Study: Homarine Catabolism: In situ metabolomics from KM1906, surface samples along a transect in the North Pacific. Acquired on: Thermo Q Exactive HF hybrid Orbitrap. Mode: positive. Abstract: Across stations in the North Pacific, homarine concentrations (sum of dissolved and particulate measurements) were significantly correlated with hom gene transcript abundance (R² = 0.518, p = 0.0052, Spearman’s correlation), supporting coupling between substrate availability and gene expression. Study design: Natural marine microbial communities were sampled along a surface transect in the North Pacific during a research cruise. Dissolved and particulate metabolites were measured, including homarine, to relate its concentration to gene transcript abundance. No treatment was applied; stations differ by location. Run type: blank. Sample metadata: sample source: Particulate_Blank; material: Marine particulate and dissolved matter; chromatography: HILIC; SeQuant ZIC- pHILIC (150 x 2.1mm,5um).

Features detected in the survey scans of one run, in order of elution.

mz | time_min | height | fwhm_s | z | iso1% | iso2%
412.390 | 7.92 | 2.4e4 | 13 | - | - | -
202.144 | 7.93 | 3.3e4 | 28 | - | - | -
127.087 | 7.93 | 3.0e4 | 24 | - | - | -
188.128 | 7.93 | 2.8e4 | 33 | - | - | -
91.030 | 7.95 | 9.0e4 | 27 | - | - | -
359.139 | 7.95 | 2.9e4 | 21 | - | - | -
227.201 | 7.95 | 2.5e4 | 30 | - | - | -
83.537 | 7.95 | 2.5e4 | 6 | - | - | -
116.127 | 7.95 | 2.4e4 | 6 | - | - | -
68.050 | 7.95 | 2.4e4 | 7 | - | - | -
199.127 | 7.97 | 9.0e4 | 15 | - | - | -
67.042 | 7.97 | 3.7e4 | 51 | - | - | -
170.027 | 7.98 | 3.1e4 | 81 | - | - | -
251.223 | 7.98 | 2.8e4 | 63 | - | - | -
413.988 | 7.98 | 2.8e4 | 49 | - | - | -
164.136 | 8.01 | 3.3e4 | 11 | - | - | -
91.543 | 8.01 | 2.7e4 | 6 | - | - | -
313.996 | 8.03 | 2.9e4 | 22 | - | - | -
95.049 | 8.04 | 4.2e4 | 4 | - | - | -
61.049 | 8.06 | 2.4e4 | 9 | - | - | -
205.086 | 8.06 | 2.4e4 | 25 | - | - | -
229.199 | 8.07 | 3.9e4 | 48 | - | - | -
185.173 | 8.07 | 2.6e4 | 35 | - | - | -
138.055 | 8.10 | 7.3e4 | 27 | - | - | -
198.185 | 8.10 | 3.7e4 | 53 | - | - | -
217.089 | 8.12 | 3.6e4 | 36 | - | - | -
198.128 | 8.12 | 2.7e4 | 32 | - | - | -
192.063 | 8.13 | 6.1e4 | 18 | - | - | -
208.181 | 8.13 | 2.5e4 | 16 | - | - | -
104.037 | 8.13 | 2.5e4 | 71 | - | - | -
355.368 | 8.13 | 2.4e4 | 31 | - | - | -
208.170 | 8.15 | 3.0e4 | 118 | - | - | -
128.954 | 8.15 | 2.9e4 | 26 | - | - | -
101.985 | 8.15 | 2.6e4 | 30 | - | - | -
105.045 | 8.17 | 5.3e4 | 70 | - | - | -
112.087 | 8.17 | 3.4e4 | 5 | - | - | -
97.065 | 8.17 | 2.8e4 | 44 | - | - | -
99.092 | 8.17 | 2.6e4 | 8 | - | - | -
257.153 | 8.17 | 2.6e4 | 6 | - | - | -
239.149 | 8.17 | 2.5e4 | 12 | - | - | -
